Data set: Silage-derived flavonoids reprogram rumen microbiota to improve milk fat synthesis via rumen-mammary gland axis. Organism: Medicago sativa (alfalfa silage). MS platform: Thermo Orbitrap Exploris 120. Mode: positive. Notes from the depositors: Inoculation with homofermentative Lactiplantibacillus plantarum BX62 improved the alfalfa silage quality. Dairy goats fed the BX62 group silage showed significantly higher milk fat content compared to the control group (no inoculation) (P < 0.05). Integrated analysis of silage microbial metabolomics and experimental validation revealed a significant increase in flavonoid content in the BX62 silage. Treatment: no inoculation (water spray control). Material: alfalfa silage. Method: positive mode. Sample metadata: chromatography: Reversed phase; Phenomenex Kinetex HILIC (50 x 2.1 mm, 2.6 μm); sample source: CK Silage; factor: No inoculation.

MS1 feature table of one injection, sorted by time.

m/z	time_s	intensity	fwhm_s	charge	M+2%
426.2848	195	3.4e6	6	1	-
343.1175	195	3.3e6	3	1	-
397.2564	195	3.1e6	18	1	-
373.1646	195	2.8e6	3	1	-
565.2073	195	1.7e6	5	1	-
352.1215	195	1.3e6	6	-	-
615.1326	195	8.9e6	3	1	8
232.1364	195	6.7e6	3	1	-
417.1545	195	6.1e6	7	1	-
833.2992	195	5.8e6	5	1	-
233.1207	195	4.9e6	3	1	-
271.0600	195	4.4e6	3	1	-
351.2026	195	3.6e6	3	1	-
414.2851	195	3.5e6	6	1	-
272.1290	195	1.7e6	3	-	-
643.2387	195	1.4e6	4	1	-
314.1386	195	5.6e6	3	1	-
462.2863	195	5.4e6	4	1	-
310.1646	195	3.6e6	3	-	-
411.1914	195	3.6e6	3	1	-
583.2176	195	3.1e6	3	1	-
594.3676	195	2.0e6	3	1	-
365.1815	195	1.5e6	3	-	-
281.1360	195	1.5e6	4	-	-
355.1172	195	1.3e6	9	-	-
371.1489	196	4.7e6	4	1	-
605.1997	196	2.7e6	3	1	-
179.0701	196	1.7e6	5	-	-
376.2481	196	1.3e6	6	-	-
561.1224	196	1.3e6	3	-	-
623.1887	196	1.3e6	3	-	-
357.1332	196	7.4e6	3	1	-
341.1937	196	3.7e6	4	-	-
265.1048	196	2.3e6	3	-	-
769.1614	196	2.0e6	4	1	-
536.2644	196	1.6e6	3	-	-
469.1480	196	1.5e6	3	-	-
252.1224	196	1.4e6	3	-	-
663.2665	197	6.9e6	5	1	-
440.3007	197	2.3e6	5	1	-
283.1902	197	1.8e6	5	-	-
278.1609	197	1.5e6	3	-	-
468.3319	197	1.3e6	5	-	-
380.2293	197	3.7e6	3	1	-
319.1286	197	2.0e6	3	-	-
992.4148	197	1.9e6	3	1	28
237.1096	197	1.3e6	3	-	-
381.1811	197	1.3e6	2	-	-
383.2040	197	8.3e6	11	1	-
354.1910	197	7.9e6	3	1	-
376.1728	197	3.5e6	3	1	-
519.2021	197	1.5e6	4	1	-
269.1151	197	1.4e6	3	-	-
161.1323	198	2.2e6	3	-	-
446.2757	198	2.2e6	7	-	-
533.3587	198	1.6e6	7	-	-
397.1469	198	1.0e7	3	1	-
269.1358	198	5.6e6	3	1	59
392.1916	198	4.4e6	3	1	-
229.1432	198	2.5e6	4	-	-
413.1208	198	2.1e6	3	-	-
359.1960	198	1.8e6	4	-	-
344.2073	198	1.7e6	3	-	-
489.1940	198	1.3e6	3	-	-
227.1276	199	7.9e6	3	1	-
283.0941	199	5.2e6	3	1	-
355.1538	199	3.8e6	3	1	17
313.1621	199	3.6e6	5	-	-
245.1382	199	3.3e6	3	-	-
209.1171	199	3.3e6	4	-	-
262.1649	199	2.4e6	3	-	-
829.1820	199	1.9e6	4	1	-
137.0959	199	1.8e6	6	-	-
263.1852	199	1.3e6	3	-	-
301.1180	199	6.0e6	3	1	-
285.1673	199	4.4e6	3	1	-
303.0498	199	3.8e6	3	1	-
191.1065	199	2.5e6	3	-	-
355.1274	199	2.5e6	2	-	-
333.1444	199	2.4e6	3	-	-
593.1868	199	2.1e6	3	1	-
342.2274	199	1.7e6	7	-	-
325.1431	199	1.6e6	4	-	-
309.1674	199	1.4e6	18	-	-
624.2092	199	1.4e6	5	-	-
328.2482	199	1.4e6	14	-	-
207.1378	199	7.8e6	3	1	-
397.1624	199	3.9e6	3	1	-
541.1893	199	2.6e6	4	-	-
456.3324	199	2.4e6	5	1	-
536.2340	199	1.8e6	4	-	-
327.1584	199	1.5e6	4	-	-
501.1962	199	1.3e6	4	-	-
428.3006	200	3.8e6	5	1	-
348.2168	200	2.0e6	3	-	-
287.1028	200	1.7e6	3	-	-
202.1436	200	1.3e6	3	-	-
293.1722	200	3.3e6	5	1	-
630.2812	200	3.2e6	4	1	-
535.1085	200	2.6e6	4	1	-
647.2699	200	1.4e6	13	1	-
555.2047	200	1.3e6	4	-	-
362.2537	201	8.8e6	11	1	-
509.1443	201	3.9e6	3	1	-
450.2274	201	1.3e6	3	-	-
346.1872	201	1.3e6	3	-	-
251.1637	201	5.1e6	8	1	-
85.0758	201	4.9e6	4	-	-
310.2093	201	4.4e6	15	-	-
239.1640	201	1.9e6	6	-	-
330.2637	201	1.3e6	5	-	-
383.1830	201	9.5e6	11	1	7
446.2908	201	5.2e6	4	1	-
221.1534	201	3.2e6	5	-	-
1105.5421	201	3.1e6	3	1	34
229.1221	201	2.5e6	3	-	-
265.1043	201	2.3e6	3	-	-
471.3470	201	2.0e6	4	1	-
339.1224	201	1.6e6	4	-	-
388.2693	201	1.5e6	6	-	-
303.0991	201	1.4e6	3	-	-
480.3529	201	1.3e6	5	-	-
453.3363	201	1.3e6	4	-	-
247.1326	202	1.0e7	3	1	-
287.1252	202	7.4e6	3	1	-
251.1253	202	5.3e6	3	1	-
233.1534	202	3.1e6	14	1	-
265.1427	202	2.4e6	6	-	-
981.4657	202	1.8e6	4	1	-
310.2375	202	1.5e6	8	-	-
422.2395	202	1.4e6	3	-	-
337.0682	202	1.3e6	3	-	-
959.4835	202	8.6e6	4	1	21
297.1672	202	5.0e6	8	-	-
364.1979	202	3.8e6	4	-	-
305.2474	202	3.8e6	5	1	-
412.2694	202	3.6e6	4	1	-
253.1781	202	2.4e6	7	-	-
622.2530	202	2.2e6	3	1	-
257.0807	202	2.0e6	3	-	-
213.1848	202	1.8e6	3	-	-
787.1715	202	1.8e6	4	-	-
325.1628	202	1.8e6	8	-	-
167.1428	202	1.7e6	3	-	-
385.1280	202	1.5e6	7	-	-
488.3040	202	1.5e6	6	-	-
598.2558	202	1.4e6	4	-	-
340.2475	202	1.3e6	4	-	-
237.1095	202	1.3e6	3	-	-
1121.5744	202	1.3e6	3	1	-
107.0853	202	1.2e6	3	-	-
149.1323	203	4.5e6	3	-	-
272.2219	203	3.1e6	3	-	-
293.1512	203	2.8e6	3	-	-
799.1715	203	2.7e6	4	1	-
201.1636	203	2.5e6	3	-	-
328.2204	203	1.6e6	8	-	-
291.1566	203	1.5e6	4	-	-
276.1956	203	1.3e6	2	-	-
231.1355	203	1.3e6	3	-	-
355.1732	203	1.4e6	6	-	-
1091.5633	203	3.2e6	3	1	20
332.2794	203	2.8e6	4	1	-
283.1516	203	1.7e6	4	-	-
661.2863	203	1.3e6	4	1	-
291.1202	204	5.2e6	7	-	-
378.2636	204	4.2e6	4	1	-
179.1428	204	2.2e6	3	-	-
255.1566	204	9.7e6	3	1	-
233.1745	204	3.0e6	3	-	-
233.1171	204	2.2e6	6	-	-
197.1535	204	1.6e6	3	-	-
405.1182	204	1.4e6	3	-	-
323.1831	205	7.7e6	14	1	-
379.2453	205	5.5e6	23	1	-
333.0604	205	2.9e6	4	1	-
247.1691	205	2.5e6	3	-	-
405.2385	205	2.0e6	4	-	-
440.3004	205	1.9e6	8	1	-
378.1946	205	1.7e6	3	-	-
380.2098	205	1.6e6	6	-	-
293.2110	205	9.8e6	5	1	-
442.3163	205	7.9e6	5	1	-
253.1414	205	6.4e6	5	1	-
265.1797	205	2.6e6	13	-	-
371.1488	205	1.8e6	3	-	-
614.2863	205	9.0e6	3	1	10
945.5052	205	5.8e6	3	1	22
394.2567	205	4.8e6	3	1	-
372.2745	205	2.2e6	4	1	-
967.4875	205	2.0e6	3	1	-
336.2531	205	1.6e6	3	-	-
399.2357	205	1.3e6	6	-	-
287.0913	206	7.6e6	3	1	-
275.2004	206	6.6e6	5	-	-
209.1172	206	5.1e6	3	1	-
269.1746	206	4.0e6	3	1	-
265.0836	206	4.0e6	3	-	-
406.2446	206	3.4e6	3	1	-
244.1542	206	1.3e6	3	-	-
713.1713	206	1.3e6	3	-	-
269.1362	206	3.5e6	4	-	-
385.1986	206	3.1e6	5	1	-
109.0646	206	2.5e6	3	-	-
976.4202	206	2.2e6	3	1	-
769.1610	206	1.6e6	4	1	-
135.1167	206	6.9e6	3	1	-
119.0854	206	3.9e6	3	-	-
606.2576	206	3.4e6	3	1	-
303.2165	206	3.2e6	3	1	-
109.1010	206	3.2e6	3	-	-
476.3011	206	3.1e6	7	1	-
173.1323	206	2.8e6	5	-	-
490.3172	206	2.4e6	7	1	-
292.1768	206	1.6e6	3	-	-
303.1338	206	1.3e6	3	-	-
293.1358	207	8.2e6	3	1	-
133.1010	207	6.3e6	5	1	-
303.0498	207	6.3e6	3	1	-
249.1460	207	4.6e6	3	1	-
398.2691	207	3.8e6	4	-	-
287.2367	207	1.9e6	3	-	-
343.2229	207	1.8e6	3	-	-
288.1803	207	1.8e6	3	-	-
421.3312	207	1.6e6	2	-	-
309.1096	207	1.4e6	3	-	-
292.1902	207	1.4e6	4	-	-
271.1538	207	1.2e6	3	-	-
327.2161	207	8.3e6	22	-	-
394.2444	207	4.2e6	3	-	-
137.0959	207	3.6e6	5	-	-
327.1780	207	2.5e6	4	-	-
478.2656	207	1.8e6	6	-	-
362.2324	208	3.2e6	4	1	-
1105.5790	208	3.2e6	3	1	24
350.2001	208	2.6e6	4	-	-
267.1568	208	2.5e6	4	-	-
244.2269	208	2.0e6	4	-	-
228.2320	208	1.8e6	4	-	-
975.5156	208	1.4e6	4	-	-
345.2270	208	4.4e6	11	1	-
305.2321	208	1.9e6	4	-	-
277.1410	208	1.8e6	7	-	-
237.1484	209	5.4e6	3	1	-
328.2132	209	2.4e6	3	-	-
420.2234	209	1.4e6	3	-	-
374.2183	209	1.3e6	3	-	-
85.0759	209	8.5e6	2	-	-
329.1020	209	2.5e6	3	-	-
245.0920	209	1.8e6	3	-	-
293.1508	209	1.4e6	3	-	-
471.2201	209	6.5e6	3	1	-
293.1723	209	5.3e6	3	1	-
466.2641	209	5.0e6	3	1	-
267.1954	209	3.6e6	7	1	-
392.2285	209	2.5e6	6	-	-
448.2362	209	2.4e6	9	1	-
471.3466	209	2.2e6	3	-	-
453.3359	209	1.6e6	3	-	-
814.4596	209	1.5e6	3	1	-
376.1788	209	1.5e6	6	-	-
329.0657	209	1.5e6	3	-	-
779.4203	209	1.4e6	3	-	-
487.1943	209	1.4e6	3	-	-
354.2635	210	6.1e6	5	1	-
285.2060	210	4.6e6	4	1	-
959.5234	210	4.5e6	3	1	21
819.4135	210	4.3e6	3	1	25
353.1573	210	3.2e6	3	-	-
343.2842	210	3.2e6	14	1	-
797.4305	210	2.4e6	3	1	28
408.2224	210	1.3e6	3	-	-
246.1699	210	7.1e6	3	-	-
981.5042	210	1.7e6	3	1	-
147.1167	210	1.3e6	4	-	-
479.2615	210	9.3e6	2	1	-
193.1222	210	7.6e6	3	1	-
82.0650	210	7.3e6	96	-	-
315.0479	210	4.2e6	4	-	-
272.1854	210	3.8e6	3	-	-
175.1116	210	3.8e6	3	1	-
311.1828	211	4.2e6	5	-	-
360.2380	211	3.8e6	4	-	-
435.2278	211	3.8e6	3	1	-
444.3320	211	2.7e6	5	-	-
350.2899	211	2.5e6	3	-	-
381.1674	211	2.3e6	5	-	-
315.1576	211	1.7e6	4	-	-
165.1272	211	1.6e6	3	-	-
111.0201	211	1.5e6	73	-	-
316.0569	211	1.3e6	3	-	-
675.3003	211	1.3e6	3	-	-
396.2169	211	9.9e6	3	1	-
297.1306	211	5.1e6	3	1	-
444.2598	211	4.0e6	13	1	-
269.2109	211	3.5e6	3	-	-
277.2006	211	2.6e6	3	-	-
241.1797	211	2.5e6	4	-	-
430.2956	211	2.3e6	4	1	-
355.1529	211	2.3e6	3	-	-
299.0917	211	2.2e6	3	-	-
300.1589	211	2.1e6	3	-	-
259.1900	211	2.1e6	3	-	-
500.4056	211	2.0e6	4	1	-
438.3211	211	1.7e6	4	-	-
313.1054	211	1.7e6	3	-	-
482.3474	211	1.7e6	6	1	-
683.1636	211	1.6e6	4	1	-
233.1898	211	1.4e6	6	-	-
522.3872	211	1.3e6	4	-	-
541.1888	211	1.3e6	3	-	-
549.1364	211	2.1e6	5	1	-
683.1353	211	1.3e6	3	-	-
287.2216	212	3.1e6	7	1	-
408.2361	212	2.3e6	12	-	-
384.2382	212	2.3e6	4	-	-
293.1359	212	8.6e6	4	1	-
83.0854	212	5.1e6	137	-	-
458.2744	212	3.7e6	6	1	-
345.2997	212	2.3e6	6	1	-
274.2010	212	2.1e6	3	-	-
235.1328	212	1.6e6	4	-	-
344.2215	212	1.6e6	3	-	-
309.1094	212	1.4e6	3	-	-
227.0813	212	1.3e6	3	-	-
659.3052	212	1.2e6	3	1	-
256.1905	213	2.8e6	3	-	-
364.2340	213	2.4e6	3	-	-
957.5388	213	1.4e6	3	1	-
363.3105	213	5.6e6	10	1	-
291.2677	213	4.1e6	5	1	-
309.2787	213	4.0e6	3	1	-
339.1779	213	3.8e6	3	1	-
327.2893	213	3.7e6	3	-	-
273.0754	213	3.2e6	2	-	-
356.2792	213	2.6e6	4	1	-
915.4580	213	2.3e6	3	1	-
937.4404	213	1.4e6	3	1	-
285.2214	213	1.2e6	8	-	-
315.0861	213	5.2e6	3	1	-
396.2723	213	4.9e6	4	1	-
462.2698	213	4.5e6	8	-	-
432.2413	213	3.8e6	7	1	-
647.2718	213	2.3e6	4	1	-
298.1438	213	2.1e6	3	1	-
381.1884	213	1.9e6	21	-	-
269.1363	213	1.8e6	5	-	-
497.1439	213	1.8e6	3	-	-
376.2333	213	1.7e6	4	-	-
338.2682	213	1.7e6	4	-	-
424.2697	213	1.7e6	4	-	-
135.1167	213	1.5e6	4	-	-
401.2662	213	1.4e6	3	-	-
410.2897	213	1.3e6	7	-	-
326.2038	213	1.3e6	12	-	-
271.2418	213	1.3e6	6	-	-
299.0550	213	1.3e6	3	-	-
328.2116	213	1.3e6	2	-	-
239.2004	214	8.2e6	3	1	-
295.1668	214	5.4e6	3	1	-
289.2526	214	3.9e6	11	-	-
143.1065	214	3.2e6	6	-	-
274.2374	214	2.0e6	3	-	-
205.1221	214	1.3e6	3	-	-
233.1170	214	2.0e6	3	-	-
307.2630	215	8.9e6	7	1	-
291.1202	215	8.1e6	3	1	-
361.2947	215	4.2e6	13	1	-
249.1848	215	2.4e6	8	-	-
290.2117	215	1.7e6	5	-	-
325.1993	215	8.1e6	12	-	-
325.2735	215	4.3e6	14	-	-
262.2375	215	3.2e6	3	-	-
805.4343	215	3.1e6	3	1	-
399.2507	215	3.0e6	10	1	-
341.2680	215	2.1e6	37	-	-
285.0758	215	2.1e6	3	-	-
409.2197	215	2.0e6	21	-	-
629.2954	215	1.9e6	3	1	-
286.0459	215	1.8e6	3	-	-
302.1956	215	1.7e6	3	-	-
975.5162	215	1.3e6	3	1	-
279.1567	215	9.8e6	3	1	-
323.2579	215	5.3e6	7	1	-
333.1332	215	3.3e6	3	-	-
404.2290	215	2.5e6	3	-	-
227.1640	215	2.0e6	3	-	-
422.2525	215	1.4e6	6	-	-
533.3227	215	1.3e6	3	-	-
269.1726	216	5.6e6	3	-	-
229.1797	216	3.3e6	3	-	-
266.1385	216	2.3e6	3	-	-
397.2348	216	2.1e6	3	-	-
989.4944	216	1.6e6	3	1	-
247.1905	216	1.4e6	2	-	-
413.2507	216	4.9e6	5	-	-
342.2273	216	4.6e6	7	1	-
337.1540	216	4.3e6	3	1	-
323.2195	216	3.9e6	8	-	-
363.2061	216	3.3e6	3	-	-
